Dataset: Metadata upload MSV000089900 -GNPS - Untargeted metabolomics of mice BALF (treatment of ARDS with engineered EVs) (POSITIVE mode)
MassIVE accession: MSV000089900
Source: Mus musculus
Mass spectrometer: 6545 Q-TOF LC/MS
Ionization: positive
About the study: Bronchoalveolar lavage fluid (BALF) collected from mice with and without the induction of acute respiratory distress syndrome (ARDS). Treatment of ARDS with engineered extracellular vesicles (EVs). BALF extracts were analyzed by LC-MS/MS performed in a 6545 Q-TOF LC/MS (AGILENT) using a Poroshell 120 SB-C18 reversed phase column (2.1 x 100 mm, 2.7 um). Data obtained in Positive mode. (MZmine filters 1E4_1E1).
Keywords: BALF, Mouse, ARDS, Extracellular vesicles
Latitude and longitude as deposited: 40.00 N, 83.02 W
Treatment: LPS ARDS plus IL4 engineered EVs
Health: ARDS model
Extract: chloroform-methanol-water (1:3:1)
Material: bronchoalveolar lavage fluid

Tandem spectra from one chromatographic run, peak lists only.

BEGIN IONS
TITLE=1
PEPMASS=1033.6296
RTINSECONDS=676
133.0829 5
175.0909 2
267.1648 1
619.3640 1
685.2206 5
767.6953 5
774.1092 3
783.4363 1
866.7553 5
880.6514 4
880.7014 1
885.9833 3
974.2816 5
1020.2128 5
1027.6350 5
1030.4504 5
1030.6390 1
1030.8492 5
1031.3268 5
1031.4731 1
1031.9147 5
1032.0433 2
1032.0970 1
1033.6287 100
END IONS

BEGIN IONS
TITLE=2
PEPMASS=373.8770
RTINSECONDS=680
89.0573 1
102.0656 2
132.0527 1
177.0789 3
177.1103 1
199.0971 4
221.1369 1
254.1478 1
367.2089 2
373.8768 100
END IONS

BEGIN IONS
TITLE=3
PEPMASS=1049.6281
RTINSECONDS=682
808.1550 58
881.5443 71
891.6607 73
898.3857 75
925.9581 77
966.9175 79
974.9247 75
982.9099 77
994.6608 74
1027.8445 75
1035.5892 77
1035.6798 77
1038.0948 77
1040.8956 75
1044.3510 75
1045.5151 75
1045.5635 100
1045.7661 76
1046.6246 75
1047.0709 75
1047.6632 100
1047.8926 68
END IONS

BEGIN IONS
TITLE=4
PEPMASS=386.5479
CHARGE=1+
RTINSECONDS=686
73.0637 33
89.0599 94
90.0607 11
116.8683 21
124.9938 12
131.0610 100
133.0853 29
152.0612 38
174.0712 58
175.0833 19
189.0445 6
196.0869 74
205.0941 10
233.0734 8
240.1153 16
262.1284 20
284.1338 17
292.1379 21
321.1244 8
328.1602 8
328.6702 12
336.1559 6
337.1702 18
350.1762 9
381.1955 8
END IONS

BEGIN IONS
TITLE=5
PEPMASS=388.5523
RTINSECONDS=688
67.0148 24
144.0772 78
166.0910 71
177.0853 96
188.0990 11
198.0964 86
199.0962 31
199.1271 75
210.1186 61
219.0783 25
221.1034 80
221.1402 100
232.1328 36
243.1228 14
265.1352 60
373.8752 20
381.8841 52
382.2193 48
END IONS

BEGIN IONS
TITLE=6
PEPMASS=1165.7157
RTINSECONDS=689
612.3676 80
673.7777 96
721.4996 20
925.4892 93
926.5400 13
1045.4467 100
1045.5878 17
1093.1257 95
1144.8156 85
1148.2332 99
1148.3534 53
1157.0553 65
1161.7412 31
1163.0421 96
1163.5299 85
1163.8239 19
1163.8600 22
END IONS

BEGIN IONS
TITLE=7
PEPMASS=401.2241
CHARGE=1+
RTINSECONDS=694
64.0065 47
71.0504 9
73.0666 21
86.0205 17
87.0426 11
89.0595 100
102.0391 5
130.0456 10
131.0613 66
133.0861 21
138.8558 15
139.0336 10
146.0731 15
152.0604 49
174.0723 45
196.0857 46
205.0892 8
218.0972 17
240.1198 8
259.0769 7
277.0993 7
303.1064 6
306.1485 15
307.1559 8
322.1297 13
328.1627 10
359.6801 14
394.2064 8
END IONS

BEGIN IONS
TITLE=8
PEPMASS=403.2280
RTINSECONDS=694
89.0599 3
119.0495 3
146.0942 3
210.1171 2
221.1376 1
232.0955 2
249.8885 1
254.1391 2
263.1105 1
294.0099 1
309.1602 1
324.9644 1
353.8584 2
358.8675 1
395.2263 1
396.8852 1
401.0972 1
403.2277 100
END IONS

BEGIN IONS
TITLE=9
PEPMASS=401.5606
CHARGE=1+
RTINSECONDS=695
73.0634 4
86.0198 5
89.0602 100
90.0624 8
108.0359 11
130.0466 6
131.0612 55
132.0625 6
133.0848 24
144.0801 7
145.0701 5
146.1523 10
152.0606 22
174.0739 19
177.1133 6
196.0895 29
197.0827 6
218.0980 12
233.0710 4
306.1525 4
358.1739 4
359.6832 4
365.1437 5
380.1906 4
393.2072 4
394.1954 4
END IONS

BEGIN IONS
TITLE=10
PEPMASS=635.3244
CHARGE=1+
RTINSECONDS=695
81.0321 11
81.0684 4
83.0498 11
89.0597 5
95.0526 5
97.0647 4
131.0846 6
133.0999 4
159.0817 4
186.1120 5
193.1241 6
208.1173 4
213.1160 5
277.1013 4
288.8253 4
321.1186 4
349.2204 4
379.2316 4
436.2595 5
480.2393 10
533.3396 4
534.4793 4
568.8069 4
590.3063 5
590.8087 6
612.3226 100
612.8202 57
613.3240 13
END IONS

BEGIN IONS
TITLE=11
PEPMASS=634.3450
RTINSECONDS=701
89.0584 2
309.1866 1
325.8543 1
379.2211 1
459.2807 1
490.1033 2
501.0590 2
544.3354 2
604.3714 26
604.8725 12
605.3784 1
613.3728 3
613.4799 1
617.3761 3
625.3807 2
626.1492 3
626.2418 1
627.7907 1
628.4324 3
630.3782 1
630.6945 1
630.9930 3
631.2001 1
631.5549 3
631.6496 4
631.7621 2
632.7868 3
634.3400 100
END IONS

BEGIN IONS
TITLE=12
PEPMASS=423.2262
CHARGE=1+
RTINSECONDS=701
61.0402 2
72.0562 3
89.0598 20
90.0636 3
111.0422 1
133.0859 5
142.0360 2
173.0610 3
174.0712 2
177.1113 1
210.1058 6
218.0959 4
233.0669 3
262.1275 1
303.1158 3
321.1173 2
409.2192 5
423.2259 100
END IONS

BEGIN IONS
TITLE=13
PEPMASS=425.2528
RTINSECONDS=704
67.0129 1
89.0594 2
133.0882 2
177.1107 1
178.1181 1
199.1266 1
221.1345 1
257.8170 1
276.1565 1
320.1891 1
345.8635 1
418.9263 1
419.2555 1
425.2531 100
END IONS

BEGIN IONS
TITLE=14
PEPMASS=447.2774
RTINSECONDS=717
89.0604 2
131.0730 1
133.0864 3
155.0983 1
177.1137 3
199.1277 3
221.1390 3
243.1536 7
265.1669 6
287.1794 2
309.1919 1
331.2094 2
353.7230 1
397.2397 1
441.2721 1
447.2773 100
END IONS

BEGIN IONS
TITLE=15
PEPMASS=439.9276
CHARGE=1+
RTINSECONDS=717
58.0412 13
67.0155 15
73.0274 24
73.0632 7
78.0306 2
87.0417 8
89.0605 100
90.0623 4
114.0610 3
117.0899 6
131.0367 6
133.0862 41
144.0791 10
166.0916 3
177.1152 25
211.1080 2
221.1369 3
287.1402 4
305.1560 3
375.2055 3
394.2102 5
437.2345 9
END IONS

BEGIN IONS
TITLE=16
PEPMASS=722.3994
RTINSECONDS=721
71.0484 1
117.0905 2
265.1648 2
472.5652 1
551.8304 2
621.3949 2
659.8969 1
692.4230 36
692.9254 10
693.4319 2
696.6349 1
717.0667 3
717.8094 3
718.5587 4
718.6210 1
718.7621 4
718.8310 2
718.8757 1
719.1767 2
719.3922 1
722.3956 100
END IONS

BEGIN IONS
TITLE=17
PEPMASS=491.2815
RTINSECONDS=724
87.0419 1
133.0890 1
177.1154 1
199.1037 1
221.1417 2
250.8025 1
323.8393 1
331.1740 1
397.2329 1
484.4778 1
484.9443 1
489.2762 1
491.2832 100
END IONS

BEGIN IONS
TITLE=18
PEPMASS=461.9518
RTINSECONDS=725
89.0588 1
102.0683 1
133.0865 2
155.0983 2
177.1141 3
199.1304 1
221.1404 3
222.1420 1
243.1534 7
265.1677 5
279.8347 1
287.1803 2
309.1918 1
419.2281 1
419.2551 1
459.2850 1
461.9517 100
END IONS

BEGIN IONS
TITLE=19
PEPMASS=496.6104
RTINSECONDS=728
89.0609 3
177.1129 8
221.1352 4
244.1570 5
314.8609 6
323.8768 4
382.7391 4
423.3826 3
435.7650 3
449.7884 4
459.2798 5
462.2803 3
476.9666 15
477.2792 5
485.2181 3
489.4709 5
491.3019 100
493.9154 3
END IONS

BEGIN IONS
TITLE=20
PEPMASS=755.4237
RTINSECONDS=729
89.0602 1
134.0017 1
307.1734 1
309.1903 1
441.2714 1
447.7786 2
470.3780 1
557.9908 1
691.3436 1
725.4238 1
738.3495 2
747.4465 2
753.4797 1
755.4222 100
END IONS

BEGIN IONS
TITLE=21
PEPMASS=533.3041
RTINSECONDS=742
80.0568 1
221.1495 1
262.2455 2
263.1368 2
351.1917 2
353.3155 1
443.1588 1
518.9647 1
533.3029 100
END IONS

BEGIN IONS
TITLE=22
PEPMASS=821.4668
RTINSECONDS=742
133.0627 1
196.0910 1
259.0943 1
261.1320 1
373.2124 1
569.3206 1
579.3846 1
702.3597 1
791.4702 2
791.9664 1
809.0072 2
809.1334 1
813.4732 1
819.0580 1
821.4621 100
END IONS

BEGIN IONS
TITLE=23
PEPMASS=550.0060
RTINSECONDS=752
73.0643 1
80.0567 1
89.0604 1
133.0845 1
177.1151 1
219.1236 1
221.1400 4
243.1556 2
309.1903 1
375.2410 1
375.7309 1
397.2474 1
397.7516 1
415.2522 1
419.2602 1
441.2726 1
463.2827 1
503.3065 1
520.9927 1
535.3334 1
548.3267 1
550.0062 100
END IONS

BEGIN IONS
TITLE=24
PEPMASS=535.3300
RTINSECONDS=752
89.0575 2
90.0635 1
133.0866 3
177.1112 3
199.1217 2
221.1394 8
243.1463 1
265.1627 2
287.1829 3
309.6936 2
324.2054 2
331.1963 1
331.6982 2
353.2144 2
354.0017 1
397.2469 2
470.9524 1
485.3030 1
503.2888 1
507.3048 1
521.3116 1
535.3307 100
END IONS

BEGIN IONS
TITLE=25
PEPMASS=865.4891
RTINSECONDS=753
89.0628 1
113.0591 1
133.0827 1
359.7802 1
835.4895 2
852.3485 3
852.4720 1
856.5084 3
856.6102 2
859.5168 3
859.8204 1
862.0505 3
862.5954 3
862.7455 1
863.7710 3
865.4876 100
END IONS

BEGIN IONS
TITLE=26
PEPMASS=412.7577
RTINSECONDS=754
80.0547 1
89.0612 8
95.0463 1
133.0861 1
146.0973 1
155.1043 2
168.1070 2
177.1131 1
199.1267 7
212.1380 1
221.1411 9
235.8168 3
265.1674 2
289.1620 1
294.8509 5
309.1940 8
323.8662 6
331.7058 4
338.8805 4
371.2281 1
375.2345 1
384.2350 1
397.2516 1
412.7585 100
END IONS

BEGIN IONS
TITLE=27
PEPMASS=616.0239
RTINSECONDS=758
110.0595 1
133.0861 1
177.1148 1
221.1390 3
243.1436 2
254.1426 1
265.1394 1
265.1660 1
287.1773 1
345.8672 1
353.2105 1
434.7872 1
439.3549 1
495.1079 1
536.6475 1
548.6584 1
600.3176 1
607.2780 1
610.0215 1
612.9688 1
613.8498 1
616.0311 100
END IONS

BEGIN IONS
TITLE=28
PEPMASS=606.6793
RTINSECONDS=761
131.0547 2
133.0845 2
243.1574 1
265.1650 1
309.1891 1
350.1766 1
405.7577 1
409.8942 1
483.2719 1
484.3776 1
577.3229 2
586.6714 3
591.9875 1
592.0490 1
601.3574 2
606.6818 100
END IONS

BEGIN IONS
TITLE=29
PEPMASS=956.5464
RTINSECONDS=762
956.0655 1
956.5483 100
END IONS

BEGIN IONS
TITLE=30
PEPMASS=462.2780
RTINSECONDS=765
87.0435 1
102.0674 1
117.0926 3
133.0864 5
168.1081 1
177.1107 3
221.1383 4
243.1482 3
265.1672 1
287.1812 1
288.1829 2
301.8441 4
307.1745 1
309.1954 2
331.1966 2
345.8687 2
347.7137 2
363.4254 1
375.2243 3
404.8921 2
457.0331 4
457.2881 2
462.2780 100
END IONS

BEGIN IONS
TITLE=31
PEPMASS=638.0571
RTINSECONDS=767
55.0517 1
89.0585 1
133.0846 1
155.0968 2
175.0961 1
177.1129 1
190.1144 1
199.1246 1
221.1374 1
265.1624 1
309.1898 1
324.1947 1
331.2006 1
353.2197 2
397.2460 1
419.2633 1
441.2672 1
441.7660 1
485.2916 1
507.3044 1
604.3578 1
617.3846 1
638.0553 100
END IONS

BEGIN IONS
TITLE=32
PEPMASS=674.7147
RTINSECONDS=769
280.1509 1
319.6689 1
589.0917 2
606.8713 1
660.0345 2
667.3703 1
668.7007 1
670.3994 2
670.6831 2
671.2686 1
671.8876 2
672.7628 2
672.8512 1
674.7153 100
END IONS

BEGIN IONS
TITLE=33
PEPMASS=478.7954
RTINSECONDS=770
73.0626 1
80.0528 1
89.0611 3
102.0697 4
124.0822 3
131.0699 2
133.0870 4
155.0986 2
168.1070 1
177.1138 2
179.1157 1
206.1358 1
212.1288 1
221.1388 2
235.8119 1
243.1529 6
244.1525 1
265.1639 3
309.1942 2
309.6952 2
320.1932 2
323.8756 1
324.2022 3
339.2077 1
353.2211 1
408.2459 1
411.9174 1
478.7962 100
END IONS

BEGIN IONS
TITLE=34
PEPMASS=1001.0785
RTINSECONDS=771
89.0574 1
263.1511 1
1001.0807 100
END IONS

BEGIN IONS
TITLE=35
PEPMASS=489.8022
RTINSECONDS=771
73.0649 1
87.0454 1
89.0581 4
102.0663 1
124.0820 1
133.0874 3
146.0950 2
177.1127 4
199.1250 3
221.1391 3
230.1457 1
243.1504 3
265.1641 2
279.8425 2
279.8672 2
287.1746 2
309.1947 3
309.8520 1
323.8687 3
338.8726 1
353.2161 4
367.8923 3
375.2282 1
397.2464 1
412.2598 1
456.2918 1
459.2812 1
489.8022 100
END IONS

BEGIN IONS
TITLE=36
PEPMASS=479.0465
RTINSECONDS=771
102.0688 1
124.0821 1
133.0865 5
146.0900 1
155.1013 2
168.1056 2
177.1141 2
199.1298 4
221.1386 3
243.1540 5
250.8210 1
265.1660 8
267.2680 2
294.8495 3
309.1922 1
323.8685 3
331.2033 2
339.2144 1
368.2300 1
386.9439 1
397.2428 2
407.6700 1
426.9236 1
441.2704 2
456.9582 1
468.2841 1
474.5412 1
479.0473 100
END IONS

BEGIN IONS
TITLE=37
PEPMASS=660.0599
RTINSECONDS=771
71.0470 2
87.0412 1
117.0925 1
155.0963 1
161.1164 1
167.8104 1
177.1140 1
201.1116 1
221.1343 2
231.1239 1
265.1659 1
287.1838 1
298.1736 1
332.1704 1
353.7281 1
375.2256 1
529.8174 1
542.8242 1
571.0344 2
654.7084 1
658.1199 2
660.0584 100
END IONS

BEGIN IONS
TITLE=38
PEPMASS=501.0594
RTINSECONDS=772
89.0597 3
124.0785 1
133.0879 3
134.0906 1
155.1003 1
168.1045 1
177.1100 1
199.1256 2
221.1436 3
242.1492 1
243.1533 3
265.1662 5
279.8465 3
287.1764 1
309.1924 1
310.1983 1
323.8686 1
338.8759 1
353.2174 3
397.2479 1
429.2834 1
439.7545 1
441.2675 1
452.2619 1
456.2802 1
463.2857 1
479.5478 1
501.0589 100
END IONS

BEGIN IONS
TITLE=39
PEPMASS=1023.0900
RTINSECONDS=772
1021.1880 1
1023.0895 100
END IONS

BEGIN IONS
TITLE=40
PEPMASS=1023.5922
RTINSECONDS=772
980.7957 1
1023.5909 100
END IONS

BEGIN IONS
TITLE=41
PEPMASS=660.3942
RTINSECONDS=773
80.0537 2
89.0587 3
102.0676 2
124.0832 1
133.0865 1
166.0886 1
177.1161 2
199.1214 1
221.1383 1
232.1298 2
243.1574 1
254.1422 1
281.8004 2
287.1648 1
375.2285 1
385.2090 1
419.2273 1
481.2592 1
551.6620 1
606.3440 1
656.5233 1
657.3396 1
660.3950 100
END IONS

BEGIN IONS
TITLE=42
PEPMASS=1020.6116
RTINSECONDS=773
73.0655 1
89.0588 2
133.0860 1
157.0795 1
166.0895 1
267.1508 1
355.2434 1
720.7742 2
753.4125 1
802.3137 1
832.5856 1
841.9756 2
855.3613 1
860.9291 2
860.9816 1
861.2100 2
914.5581 1
936.5380 1
984.8553 2
990.0801 1
990.5551 1
1017.7566 1
1020.6119 100
END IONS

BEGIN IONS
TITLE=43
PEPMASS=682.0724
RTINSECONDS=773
87.0437 1
89.0584 1
133.0852 3
134.0878 1
177.1139 2
188.1043 2
219.1209 1
221.1374 1
242.8763 2
243.1523 1
250.8027 1
265.1632 1
287.1753 1
327.2007 1
331.6965 1
353.2192 1
367.2249 1
375.2008 1
429.7449 1
441.2603 1
603.0468 1
629.9102 1
648.3866 1
678.3044 2
682.0723 100
END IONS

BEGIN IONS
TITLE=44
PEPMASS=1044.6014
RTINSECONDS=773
952.2194 1
952.5818 1
957.9042 1
1040.9437 1
1044.6017 100
END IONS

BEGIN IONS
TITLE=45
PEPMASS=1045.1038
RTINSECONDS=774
902.5441 1
1045.1040 100
END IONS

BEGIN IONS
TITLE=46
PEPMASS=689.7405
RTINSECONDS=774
89.0610 3
117.0893 1
133.0860 2
144.0733 1
155.0994 1
168.1087 1
199.1250 1
221.1414 2
232.1270 1
254.1392 1
265.1644 1
276.1553 2
394.2123 1
511.7097 1
566.3232 1
569.2601 1
572.5410 1
607.7230 1
610.3691 1
619.9468 1
675.3641 1
682.6776 2
683.0649 2
686.0238 2
686.6007 1
686.6957 1
688.1038 1
689.7393 100
END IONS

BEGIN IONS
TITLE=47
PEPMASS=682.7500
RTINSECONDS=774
73.0638 1
87.0454 1
89.0611 6
133.0857 6
144.0781 1
155.0963 3
166.0907 1
175.0972 1
177.1114 3
199.1316 2
221.1384 2
232.1511 1
243.1524 5
254.1384 1
277.1637 1
287.1786 1
303.7445 1
397.2442 2
411.9210 2
420.4105 1
484.2941 2
506.2960 1
528.3176 1
544.0016 1
573.3337 1
668.3672 1
674.4737 2
682.7496 100
END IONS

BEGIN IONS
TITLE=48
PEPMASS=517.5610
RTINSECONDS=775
80.0562 1
89.0602 3
133.0840 3
168.1081 2
177.1102 1
199.1254 1
210.1145 1
232.1300 1
243.1526 4
265.1635 2
287.1747 3
301.8488 2
316.8554 2
331.8631 1
346.2007 1
347.9588 1
375.2237 1
397.2617 1
413.7483 2
434.9184 1
447.2635 2
496.0323 1
498.4175 1
506.7979 1
512.3179 2
512.5558 2
512.7965 2
517.5607 100
END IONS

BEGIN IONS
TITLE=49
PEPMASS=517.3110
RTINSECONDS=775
89.0584 3
133.0854 3
155.1008 3
168.1086 1
177.1120 5
199.1221 2
221.1017 1
221.1401 2
229.1415 2
232.1290 2
243.1541 1
265.1660 3
287.1763 1
294.8426 2
298.1633 1
301.8448 1
336.7099 1
375.2178 1
403.2534 2
418.2289 1
449.2618 2
462.9229 1
501.5390 1
507.9674 2
512.0693 3
512.3150 4
512.8176 2
517.3098 100
END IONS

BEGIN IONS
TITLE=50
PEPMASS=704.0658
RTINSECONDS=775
89.0601 1
617.3640 1
634.3685 1
673.0354 1
688.0455 1
692.4276 1
697.3900 2
697.4522 1
697.7327 1
699.4311 2
700.3102 1
700.4623 1
701.4386 2
701.5118 1
702.0520 1
704.0696 100
END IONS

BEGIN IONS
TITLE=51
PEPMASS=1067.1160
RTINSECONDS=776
1065.3895 1
1067.1162 100
END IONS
